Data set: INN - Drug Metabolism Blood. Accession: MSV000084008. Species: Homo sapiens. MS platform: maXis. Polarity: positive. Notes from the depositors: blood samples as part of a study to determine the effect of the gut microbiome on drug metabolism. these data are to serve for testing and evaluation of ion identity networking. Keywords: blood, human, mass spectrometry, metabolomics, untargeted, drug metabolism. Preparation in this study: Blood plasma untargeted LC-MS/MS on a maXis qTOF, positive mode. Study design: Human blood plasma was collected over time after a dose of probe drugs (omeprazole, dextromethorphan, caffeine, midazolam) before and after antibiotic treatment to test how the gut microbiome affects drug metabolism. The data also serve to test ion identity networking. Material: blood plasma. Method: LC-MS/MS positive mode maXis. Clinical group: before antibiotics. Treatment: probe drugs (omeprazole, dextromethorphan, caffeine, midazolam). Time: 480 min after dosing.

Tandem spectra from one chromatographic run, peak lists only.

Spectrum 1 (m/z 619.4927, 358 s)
80.9476 16
141.0700 14
212.9135 15
245.9362 19
254.9260 18
279.1920 15
289.9373 24
290.9259 41
321.9931 13
331.9538 25
338.2385 23
339.2510 164
340.2667 26
349.9715 18
351.9676 30
352.9452 15
353.9551 22
359.2450 14
393.9601 20
413.9818 23
414.9639 22
414.9986 16
455.9883 28
475.9920 34
477.9856 60
540.0082 54
540.8705 14
541.0104 34
545.7536 14
558.0115 40
602.0198 14
604.8102 15
616.4668 18
617.3392 14
617.4718 178
619.4920 999

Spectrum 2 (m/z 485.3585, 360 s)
80.9493 106
90.9779 96
111.0445 164
137.1297 96
148.9299 65
155.9917 82
188.0713 86
196.8114 137
200.8640 123
283.1820 86
287.7150 65
298.1521 106
301.7970 99
317.3019 103
345.8562 89
354.9804 75
369.7810 82
419.2807 65
446.7057 79
448.4203 72
449.3950 72
465.3776 157
483.2183 79
485.3589 999

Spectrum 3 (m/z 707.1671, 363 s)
107.9672 51
123.0817 33
140.0677 24
175.0069 30
184.8878 27
223.0610 38
225.8806 23
227.0386 26
240.0965 25
267.9997 26
299.0771 44
315.1024 22
340.2430 24
348.3596 21
355.0692 31
356.0775 56
357.0718 50
359.9693 25
360.0364 23
361.0229 61
363.0641 30
372.0996 36
373.1021 45
374.1065 22
432.0960 22
433.0635 21
499.7150 25
525.2511 21
536.9120 27
563.7952 21
625.0213 24
636.4993 28
647.4929 22
692.5527 23
705.0360 22
707.1661 999

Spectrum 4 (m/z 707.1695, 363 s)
98.9185 11
223.0579 10
224.0632 21
226.9520 11
237.0013 10
273.0964 9
287.0129 13
298.0948 11
298.6868 11
299.0768 18
299.1303 11
300.0638 17
301.0505 10
312.8292 11
343.0089 12
356.0702 26
357.0705 10
359.0649 20
371.1046 26
372.1083 17
373.1011 42
375.1053 15
431.0827 20
432.0881 21
446.1234 19
447.1230 21
448.9560 10
449.1159 13
466.3949 10
522.1306 13
559.4291 10
579.0328 10
641.4746 10
703.6220 11
705.5231 10
707.1699 999

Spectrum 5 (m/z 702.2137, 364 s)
167.0553 162
223.0641 285
226.0755 85
227.1260 83
255.9546 79
267.0005 99
267.9976 85
281.0495 171
285.0071 118
296.2338 92
297.0815 142
298.0790 166
299.0579 263
301.0546 75
341.0203 223
355.0692 999
356.0671 309
357.0686 156
359.0297 357
360.0335 112
363.8132 79
371.0966 828
372.1049 230
373.0988 313
400.7268 75
429.0435 81
429.0877 616
430.0876 169
432.0787 114
445.1219 346
446.1286 145
447.1201 175
448.1081 83
554.4051 79
663.4335 79
668.1910 79

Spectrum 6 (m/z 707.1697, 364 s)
131.0800 21
184.0762 25
223.0632 15
225.0721 16
227.0627 14
269.0016 31
270.9735 16
283.8561 23
285.0138 14
297.0882 26
299.0761 28
339.2803 16
343.0081 15
355.0681 34
356.0737 29
357.0731 24
358.0769 20
359.0259 19
361.2341 13
371.1008 52
372.7737 14
374.1024 18
375.0954 16
429.0857 15
431.0955 19
432.7697 14
446.1254 19
447.1161 43
463.4165 17
519.3065 13
644.0070 20
645.4370 15
671.1219 18
674.1946 15
705.4524 18
707.1691 999

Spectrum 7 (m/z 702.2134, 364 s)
152.9937 120
167.0478 144
216.9236 99
223.0642 440
225.0591 149
266.9980 226
267.8959 93
281.0531 272
282.1070 120
286.0945 96
297.0812 464
299.0584 296
315.1053 107
328.9433 101
355.0703 842
356.0768 256
357.0595 293
358.0693 104
359.0217 168
360.0275 96
371.0995 999
372.0991 133
373.0845 213
389.1136 88
420.0271 91
429.0962 250
445.1228 381
446.1156 163
447.1360 112
449.2796 101
533.4103 91
559.2397 109
559.5168 141
604.5629 133
663.4611 107
669.1932 91

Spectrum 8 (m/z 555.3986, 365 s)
125.0976 155
135.0031 137
136.9699 165
153.0565 193
158.9683 170
234.8908 189
265.1345 165
266.2146 127
280.2598 353
281.2611 179
282.2766 155
299.2313 155
300.2928 141
352.8006 207
361.3422 137
398.7868 170
419.2509 160
420.4273 141
448.8792 189
459.4171 151
485.4411 146
499.4384 137
501.4718 495
502.4772 278
514.8441 160
517.4612 551
518.9660 122
519.4739 396
535.5016 250
536.5309 141
552.3014 198
552.6286 452
553.2898 217
553.4315 155
553.5296 170
555.4041 999

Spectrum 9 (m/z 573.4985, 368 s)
121.1044 122
131.0876 102
153.1252 125
165.9200 51
167.9831 61
196.8676 99
198.8595 58
211.0170 93
283.2643 96
284.8158 67
285.2701 64
300.7919 96
345.2609 93
389.3214 54
389.9629 135
444.8435 112
457.3110 93
516.6588 70
553.7371 102
554.0650 99
559.4788 83
571.2120 173
571.3336 67
571.3947 141
571.4592 96
571.7344 74
573.4979 999

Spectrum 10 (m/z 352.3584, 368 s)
80.9487 369
126.1389 271
141.1147 261
184.8870 630
312.1274 250
318.3198 228
334.1628 293
350.1854 304
352.3604 999

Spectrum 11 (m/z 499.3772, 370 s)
80.9463 74
115.9660 99
161.9675 64
185.0593 66
197.1902 64
215.1781 61
237.1280 82
284.8166 115
293.9494 51
302.8225 61
310.1672 82
318.7924 56
331.1243 69
333.8762 54
381.2991 150
385.2719 107
441.2919 74
452.2669 56
454.9811 59
457.6913 87
461.4418 125
463.4236 64
465.4043 87
476.4035 71
497.3252 64
499.3808 999

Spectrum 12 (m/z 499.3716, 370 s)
80.9509 123
123.0411 64
184.8971 106
190.8999 154
209.1095 70
225.1915 98
240.9908 92
256.8290 92
284.8115 61
299.9070 89
301.1431 106
337.1650 53
348.8568 67
352.1919 70
354.9785 61
369.2248 64
377.3819 59
379.2139 126
385.1554 67
395.9339 92
432.8185 64
441.3003 59
443.4251 59
449.0029 64
449.7554 61
453.9299 67
459.9496 89
472.1456 98
477.4094 81
481.3716 75
496.2986 100
497.2554 92
497.2994 56
497.4074 123
497.4612 81
499.3692 999

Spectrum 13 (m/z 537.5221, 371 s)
254.2540 47
281.2929 301
282.2776 999
283.2849 174
284.2937 43
299.3064 508
300.3111 100
499.3675 162
500.3752 40

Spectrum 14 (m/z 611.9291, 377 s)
150.9748 296
173.0823 340
216.9209 999
217.1921 285
224.0266 209
240.9663 307
244.8412 198
259.0199 220
281.0553 296
302.8024 307
346.7697 241
361.2231 241
379.2082 428
382.8673 263
383.0025 274
384.7362 274
408.6848 604
439.7648 252
440.6518 274
451.4183 329
464.9002 252
471.1440 263
481.9673 461
482.8580 296
499.3497 252
521.4661 230
527.4846 241
528.2204 241
535.4753 384
553.4220 384
570.2885 220
573.0636 285
595.4420 230
608.4429 329
609.3510 736
610.4246 450

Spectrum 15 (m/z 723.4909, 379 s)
551.3177 60
552.3347 97
607.3936 99
663.4510 174
664.4644 141
685.4352 999
686.4412 329
687.4480 99
721.4879 50

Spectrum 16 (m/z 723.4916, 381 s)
495.2641 64
607.3997 65
663.4540 212
664.4615 41
685.4353 999
686.4379 383
687.4525 74

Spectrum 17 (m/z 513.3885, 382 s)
80.9473 61
141.1255 67
179.1428 71
183.0112 78
183.9607 69
189.9209 45
202.0652 69
219.9330 56
267.0442 67
267.1622 69
283.2715 74
300.8116 71
312.7591 37
339.1972 54
346.0434 45
386.7207 43
402.7871 84
424.7999 67
442.8224 78
456.1201 82
460.9269 54
475.4487 39
495.3636 63
508.8440 39
511.1933 39
511.3669 37
513.3881 999

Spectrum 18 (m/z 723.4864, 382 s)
551.3301 69
607.3875 89
663.4526 117
664.4645 65
685.4368 999
686.4387 266
687.4434 62

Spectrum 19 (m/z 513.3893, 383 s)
83.0857 99
123.0851 93
158.9495 93
165.0523 49
186.8873 96
186.9456 90
204.0558 70
208.8902 61
208.9115 105
216.9237 84
228.2304 78
238.0079 75
239.1513 70
283.2649 81
286.9923 64
308.8345 87
316.7964 70
336.9819 64
356.8369 64
360.7663 81
405.7293 70
412.4179 67
445.4008 75
450.4438 90
450.8385 75
450.9943 75
475.4296 52
510.2601 93
513.3855 999

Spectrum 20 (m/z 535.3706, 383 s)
132.9852 85
150.9629 99
151.1103 88
156.9965 91
178.9973 83
181.8737 102
194.8726 88
206.8889 88
208.9162 94
259.1696 66
273.0173 88
281.2939 305
282.2797 699
284.2860 77
294.8389 69
299.3142 424
335.1505 63
342.9632 135
357.2054 72
363.1902 179
364.7934 83
378.2939 105
406.7918 74
414.8559 69
422.8223 91
434.7887 77
471.7996 72
473.7972 102
487.8114 138
489.8040 72
489.8453 85
490.8087 154
507.7863 85
510.0203 72
533.4529 116
535.3680 999

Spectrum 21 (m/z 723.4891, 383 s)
495.2610 47
551.3260 84
607.3928 87
663.4544 146
664.4581 100
685.4382 999
686.4410 281
687.4475 57

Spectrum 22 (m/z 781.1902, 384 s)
105.8931 30
123.0878 24
165.9187 21
184.0751 85
225.0461 23
268.9938 21
281.0546 60
285.0044 28
286.0197 24
299.0634 81
301.0596 29
324.1386 26
341.0164 33
355.0712 82
357.0641 51
371.0986 100
372.1098 68
373.0962 57
374.0945 25
420.8221 25
427.7443 30
431.4445 28
445.0936 32
445.1246 35
446.1234 65
447.1281 56
448.1267 39
503.1072 25
519.1453 23
607.3823 25
613.9344 24
651.4996 21
654.6287 21
744.8384 22
752.1224 25
781.1884 999

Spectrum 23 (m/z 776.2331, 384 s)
147.0643 95
167.0537 106
223.0604 238
234.1266 123
258.1060 98
267.0033 106
281.0485 187
282.0533 243
285.0066 204
297.0803 120
299.0585 300
300.0593 227
301.0545 157
355.0691 999
356.0690 358
357.0677 459
359.0291 148
371.1034 778
372.1039 512
373.0972 131
374.1040 126
381.9993 101
415.0352 104
429.0815 157
430.0893 193
431.0835 104
445.1127 311
446.1161 285
477.7379 106
497.8113 106
503.1033 308
611.4772 131
667.4326 98
687.4556 104
774.6611 168
776.2311 115

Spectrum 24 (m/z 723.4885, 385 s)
551.3271 116
607.3957 75
663.4529 108
664.4570 42
685.4346 999
686.4406 368
687.4347 58

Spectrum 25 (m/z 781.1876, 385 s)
223.0643 58
225.0651 31
266.9938 27
281.0511 66
285.0069 44
286.0096 17
297.0843 27
299.0536 28
300.0608 20
355.0699 133
356.0710 53
357.0720 37
359.0266 37
360.0248 31
371.1018 96
372.1074 77
373.0957 39
374.1041 19
416.0340 27
430.0910 31
431.0876 57
445.1194 58
446.1226 29
446.7337 19
447.1236 63
448.1272 19
520.1420 22
521.1350 22
559.7805 20
613.4412 16
621.3981 18
663.4731 22
723.4826 20
777.2360 18
778.3038 22
781.1906 999

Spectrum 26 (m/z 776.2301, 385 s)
110.0738 130
115.0875 101
149.0425 99
184.0773 101
207.0334 125
223.0625 299
266.9971 207
281.0527 272
285.0078 296
297.0914 236
298.0774 108
299.0582 462
300.0623 224
339.2535 116
342.0227 108
355.0680 958
356.0695 462
357.0641 238
358.0630 108
359.0307 125
371.1003 999
372.1057 354
373.0795 108
374.0920 96
389.1133 96
429.0864 282
430.0765 104
445.1219 390
446.1257 171
477.5648 104
503.1091 166
504.1051 202
519.1224 229
520.1448 94
572.7366 99
622.8994 99

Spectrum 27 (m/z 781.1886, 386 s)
98.9854 20
113.0706 20
145.1320 22
149.0401 21
184.0730 122
206.1018 22
225.0403 23
226.0501 19
268.7724 28
291.8841 24
297.0952 38
299.0619 47
355.0656 53
356.0729 36
357.0663 38
358.0608 23
359.0216 33
359.9996 20
360.0325 33
361.0292 32
371.1076 111
372.1063 71
372.7563 22
373.0956 76
429.0916 46
445.1268 42
447.1233 31
470.0901 22
610.9924 21
612.8388 20
664.4532 35
696.6391 25
713.4258 21
751.3002 20
779.3501 22
781.1912 999

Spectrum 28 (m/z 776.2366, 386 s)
113.0737 130
133.0879 133
193.0723 124
206.8954 94
223.0605 436
224.0661 179
241.0841 197
267.0008 91
281.0485 285
285.0085 170
297.0817 297
298.0928 109
299.0608 893
309.1270 100
355.0703 766
356.0717 203
357.0625 154
359.0222 360
371.0996 999
373.1185 151
374.1060 251
389.1095 97
409.2970 118
429.0893 245
431.0828 115
438.2114 97
445.1247 427
446.1277 148
447.1163 94
448.1259 100
479.7149 115
505.1110 118
563.3985 100
667.2769 97
701.7754 121
742.2138 151

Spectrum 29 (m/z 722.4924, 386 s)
439.2044 70
495.2683 94
551.3271 96
607.3944 77
608.3914 49
663.4525 235
664.4591 118
685.4374 999
686.4411 220
687.4489 45

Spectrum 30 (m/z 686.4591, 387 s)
226.9481 513
241.0764 500
325.1798 513
348.8904 597
650.8353 513
683.3598 500
683.4595 999
